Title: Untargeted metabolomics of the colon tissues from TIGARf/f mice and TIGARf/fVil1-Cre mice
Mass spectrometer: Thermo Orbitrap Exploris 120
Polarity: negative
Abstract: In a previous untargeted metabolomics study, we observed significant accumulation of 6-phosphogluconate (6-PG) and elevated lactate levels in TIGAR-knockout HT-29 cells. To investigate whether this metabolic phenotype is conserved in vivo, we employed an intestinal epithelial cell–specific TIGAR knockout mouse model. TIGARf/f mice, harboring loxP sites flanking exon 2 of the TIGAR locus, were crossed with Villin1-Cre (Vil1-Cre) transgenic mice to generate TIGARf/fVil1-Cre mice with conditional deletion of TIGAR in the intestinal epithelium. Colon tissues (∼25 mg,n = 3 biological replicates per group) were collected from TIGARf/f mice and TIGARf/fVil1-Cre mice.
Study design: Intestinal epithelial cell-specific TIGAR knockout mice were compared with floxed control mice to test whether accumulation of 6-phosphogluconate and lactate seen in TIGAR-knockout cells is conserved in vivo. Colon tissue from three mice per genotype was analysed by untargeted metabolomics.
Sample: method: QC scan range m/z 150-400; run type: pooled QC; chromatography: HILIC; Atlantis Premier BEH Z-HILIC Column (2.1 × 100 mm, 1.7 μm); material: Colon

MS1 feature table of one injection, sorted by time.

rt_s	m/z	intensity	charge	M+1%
198	210.9999	3.3e3	-	-
198	287.0261	3.3e3	-	-
199	291.9887	4.2e3	-	-
199	356.9785	8.0e3	-	-
199	233.9242	7.9e3	-	-
199	192.9545	7.7e3	-	-
199	320.9969	4.6e3	-	-
200	224.0227	2.0e4	-	-
200	228.0774	3.9e3	-	-
200	162.0422	5.0e3	-	-
200	328.0586	3.2e3	-	-
201	165.0193	3.9e3	-	-
201	367.9527	4.3e3	-	-
201	163.0512	3.7e3	-	-
201	236.8703	3.3e3	-	-
202	280.9970	4.3e3	-	-
202	160.9428	3.5e3	-	-
202	217.0484	2.8e4	-	-
202	163.0612	2.3e4	-	-
202	219.0457	9.0e3	-	-
202	198.9912	4.3e3	-	-
202	191.1078	3.6e3	-	-
203	207.0678	3.9e3	-	-
203	170.9968	3.8e3	-	-
203	363.9845	3.4e3	-	-
203	289.0492	4.4e3	-	-
203	360.0708	4.2e3	-	-
204	168.9819	7.6e3	-	-
204	331.9590	4.7e3	-	-
204	254.0340	1.0e4	-	-
204	307.0276	6.4e3	-	-
204	302.9167	4.3e3	-	-
204	282.9580	4.0e3	-	-
204	328.0587	3.7e3	-	-
204	263.0125	2.1e4	-	-
204	291.0074	1.5e4	-	-
204	274.9762	7.2e3	-	-
205	174.0298	3.8e3	-	-
205	359.9529	3.7e3	-	-
205	151.0513	3.2e3	-	-
206	153.9922	5.3e3	-	-
206	292.8914	1.1e4	-	-
206	169.0267	5.1e3	-	-
206	230.0849	3.8e3	-	-
206	210.0383	1.7e4	-	-
206	386.9429	6.8e3	-	-
207	345.0149	1.1e4	-	-
207	185.9938	7.3e3	-	-
207	167.0210	5.5e3	-	-
207	197.9938	5.3e3	-	-
207	217.0846	4.4e3	-	-
207	224.0408	3.3e3	-	-
207	312.1719	3.3e3	-	-
207	194.0822	3.3e3	-	-
207	391.0034	3.2e3	-	-
207	247.0975	3.3e3	-	-
208	283.9531	2.3e4	-	-
208	364.9779	1.1e4	-	-
208	180.0595	9.3e3	-	-
208	285.9501	8.7e3	-	-
208	378.9551	4.7e3	-	-
208	307.9143	3.3e3	-	-
208	176.0214	3.2e3	-	-
208	201.9500	2.7e4	-	-
208	203.9472	1.1e4	-	-
208	340.9338	1.0e4	-	-
208	214.9238	4.8e3	-	-
208	343.9081	3.6e3	-	-
208	384.9447	3.1e3	-	-
208	204.9245	2.9e4	-	-
208	314.8930	2.6e4	-	-
208	338.9367	1.8e4	-	-
208	259.9087	1.7e4	-	-
208	176.9283	1.6e4	-	-
208	261.9056	9.8e3	-	-
208	341.9108	6.6e3	-	-
208	296.9268	5.9e3	-	-
208	262.8831	5.2e3	-	-
209	237.8613	2.8e4	-	-
209	290.8483	2.7e4	-	-
209	294.8425	1.6e4	-	-
210	338.9302	2.7e4	-	-
210	211.9292	2.5e4	-	-
210	242.8727	2.5e4	-	-
210	315.8937	2.4e4	-	-
210	236.8704	1.9e4	-	-
210	221.0305	2.8e4	-	-
210	361.0902	2.6e4	-	-
210	386.7144	2.5e4	-	-
210	226.9963	2.4e4	-	-
210	242.0009	2.4e4	-	-
210	160.0265	2.4e4	-	-
210	330.7536	2.3e4	-	-
210	196.8869	2.2e4	-	-
210	282.0517	2.1e4	-	-
210	151.8740	2.1e4	-	-
210	329.9224	2.1e4	-	-
210	309.8558	2.1e4	-	-
210	285.0452	2.0e4	-	-
210	299.7785	2.0e4	-	-
210	275.7341	1.9e4	-	-
210	269.1392	1.8e4	-	-
210	357.0606	1.8e4	-	-
210	266.0013	1.7e4	-	-
210	259.8345	1.4e4	-	-
210	262.8188	1.4e4	-	-
210	176.0569	1.4e4	-	-
210	156.8949	1.3e4	-	-
211	242.9612	2.9e4	-	-
211	246.8455	2.7e4	-	-
211	325.0043	2.5e4	-	-
211	319.0074	2.5e4	-	-
211	282.9346	2.4e4	-	-
211	239.8712	2.3e4	-	-
211	173.8289	2.3e4	-	-
211	187.8609	2.3e4	-	-
211	226.8162	2.1e4	-	-
211	236.9279	1.9e4	-	-
211	166.0545	1.9e4	-	-
211	294.0653	1.9e4	-	-
211	242.9981	1.9e4	-	-
211	321.1011	1.8e4	-	-
211	303.9273	1.6e4	-	-
211	250.9822	1.5e4	-	-
211	248.8434	2.9e4	-	-
211	224.9887	2.9e4	-	-
211	384.7174	2.9e4	-	-
211	224.8192	2.7e4	-	-
211	288.9494	2.7e4	-	-
211	252.9415	2.4e4	-	-
211	360.9342	2.4e4	-	-
211	288.7690	2.4e4	-	-
211	165.0405	2.4e4	-	-
211	260.7869	2.3e4	-	-
211	173.0092	2.3e4	-	-
211	196.8113	2.2e4	-	-
211	388.7116	2.1e4	-	-
211	318.8874	1.8e4	-	-
211	239.9057	1.8e4	-	-
211	187.0612	1.7e4	-	-
211	236.9185	1.6e4	-	-
211	156.8777	1.5e4	-	-
211	299.0439	1.4e4	-	-
211	220.8452	1.4e4	-	-
211	215.9685	1.3e4	-	-
211	321.8258	1.3e4	-	-
211	228.8134	1.2e4	-	-
211	214.1447	1.2e4	-	-
211	171.0662	2.7e4	-	-
211	334.7477	2.4e4	-	-
211	379.9083	2.3e4	-	-
211	297.7817	2.0e4	-	-
211	368.0141	2.0e4	-	-
211	363.1110	1.9e4	-	-
211	213.9507	1.9e4	-	-
211	294.1794	1.6e4	-	-
211	310.8546	1.5e4	-	-
211	262.9493	1.3e4	-	-
212	237.8612	2.8e4	-	-
212	314.8933	2.2e4	-	-
213	259.9087	1.5e4	-	-
213	338.9367	1.5e4	-	-
213	261.9057	1.1e4	-	-
213	340.9338	1.0e4	-	-
213	274.9617	7.9e3	-	-
213	341.9110	6.6e3	-	-
213	213.9263	4.6e3	-	-
213	214.9238	4.5e3	-	-
213	218.9422	3.4e3	-	-
214	201.9500	2.5e4	-	-
214	283.9531	2.2e4	-	-
214	203.9471	8.7e3	-	-
214	268.9013	6.2e3	-	-
214	296.9266	6.0e3	-	-
214	187.1339	5.5e3	-	-
214	317.9765	7.1e3	-	-
214	272.0931	6.1e3	-	-
214	165.0341	6.0e3	-	-
214	384.9969	3.9e3	-	-
214	184.0591	3.2e3	-	-
215	283.0286	1.2e4	-	-
215	386.9427	8.9e3	-	-
215	202.9874	6.1e3	-	-
215	301.9806	5.4e3	-	-
215	367.9526	4.4e3	-	-
215	365.0310	4.3e3	-	-
215	204.0000	3.6e3	-	-
215	390.0000	2.7e4	-	-
215	185.1183	8.2e3	-	-
215	237.9737	6.0e3	-	-
215	237.9508	4.6e3	-	-
215	248.1404	4.4e3	-	-
215	158.9473	3.9e3	-	-
215	189.0669	3.3e3	-	-
216	190.9859	1.4e4	-	-
216	217.9606	1.4e4	-	-
216	381.0087	1.3e4	-	-
216	316.9788	8.1e3	-	-
216	370.8683	4.2e3	-	-
216	219.9775	2.0e4	-	-
